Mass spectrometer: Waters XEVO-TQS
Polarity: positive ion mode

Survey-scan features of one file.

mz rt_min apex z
396.931 9.40 4.0e7 -
228.655 9.40 3.8e7 -
397.379 9.40 3.3e7 -
420.173 9.40 2.9e7 -
396.675 9.40 2.9e7 -
450.010 9.40 2.8e7 -
449.946 9.40 2.6e7 -
396.611 9.40 2.5e7 -
397.571 9.40 1.8e7 -
212.518 9.40 1.4e7 -
128.690 9.40 1.3e7 -
392.257 9.43 9.7e7 -
392.065 9.43 9.5e7 -
391.873 9.43 8.8e7 -
229.103 9.43 7.0e7 -
407.623 9.43 6.6e7 -
412.618 9.43 5.0e7 -
435.988 9.43 4.8e7 -
229.487 9.43 4.4e7 -
466.208 9.43 3.7e7 -
466.080 9.43 3.7e7 -
413.578 9.43 3.1e7 -
466.400 9.43 3.0e7 -
229.551 9.43 2.9e7 -
419.981 9.43 2.9e7 -
397.443 9.43 2.8e7 -
407.559 9.43 2.6e7 -
449.818 9.43 2.5e7 -
212.325 9.43 2.5e7 -
413.642 9.43 2.3e7 -
413.962 9.43 1.5e7 -
408.200 9.47 1.2e8 -
408.264 9.47 1.2e8 -
408.008 9.47 1.2e8 -
407.880 9.47 1.2e8 -
407.816 9.47 1.1e8 -
413.194 9.47 7.5e7 -
413.002 9.47 7.5e7 -
229.039 9.47 6.9e7 -
413.258 9.47 6.9e7 -
412.746 9.47 6.2e7 -
408.584 9.47 6.1e7 -
408.648 9.47 4.7e7 -
413.514 9.47 3.9e7 -
408.712 9.47 3.7e7 -
420.365 9.47 3.1e7 -
465.760 9.47 3.0e7 -
466.465 9.47 2.9e7 -
413.770 9.47 1.8e7 -
419.661 9.47 1.6e7 -
406.535 9.47 1.4e7 -
408.072 9.50 1.2e8 -
407.752 9.50 1.0e8 -
413.130 9.50 7.4e7 -
228.847 9.50 7.0e7 -
413.322 9.50 6.9e7 -
229.295 9.50 6.8e7 -
229.423 9.50 5.7e7 -
228.719 9.50 5.4e7 -
413.450 9.50 5.1e7 -
436.436 9.50 4.4e7 -
435.732 9.50 3.8e7 -
436.500 9.50 3.7e7 -
450.138 9.50 2.8e7 -
229.615 9.50 2.0e7 -
414.090 9.50 1.4e7 -
413.898 9.50 1.4e7 -
414.154 9.50 1.3e7 -
229.167 9.53 7.2e7 -
228.975 9.53 7.0e7 -
229.231 9.53 6.9e7 -
228.911 9.53 6.6e7 -
229.679 9.53 1.7e7 -
451.610 9.53 1.1e7 -
358.193 9.57 3.6e7 -
358.257 9.57 3.4e7 -
358.129 9.57 3.3e7 -
358.065 9.57 3.3e7 -
358.321 9.57 3.3e7 -
358.385 9.57 3.2e7 -
357.873 9.57 3.2e7 -
357.937 9.57 3.1e7 -
358.001 9.57 3.1e7 -
358.449 9.57 2.9e7 -
357.809 9.57 2.7e7 -
358.513 9.57 2.7e7 -
357.745 9.57 2.1e7 -
73.357 9.57 1.3e7 -
228.783 9.60 5.8e7 -
466.016 9.60 3.8e7 -
465.824 9.60 3.3e7 -
153.026 9.67 1.0e7 -
497.837 9.70 1.0e7 -
128.690 9.74 1.1e7 -
549.889 9.77 4.1e7 -
550.850 9.77 2.1e7 -
549.761 9.77 1.7e7 -
550.978 9.77 1.7e7 -
551.362 9.77 1.5e7 -
550.209 9.81 5.6e7 -
550.337 9.81 5.5e7 -
550.273 9.81 5.3e7 -
550.401 9.81 5.3e7 -
550.529 9.81 5.1e7 -
550.465 9.81 5.1e7 -
550.081 9.81 4.8e7 -
550.017 9.81 4.8e7 -
550.145 9.81 4.8e7 -
549.953 9.81 4.3e7 -
550.658 9.81 3.5e7 -
550.722 9.81 3.2e7 -
549.825 9.81 2.8e7 -
550.786 9.81 2.4e7 -
550.914 9.81 2.1e7 -
551.042 9.81 1.7e7 -
551.106 9.81 1.6e7 -
551.234 9.81 1.6e7 -
551.298 9.81 1.6e7 -
551.170 9.81 1.4e7 -
551.426 9.84 1.6e7 -
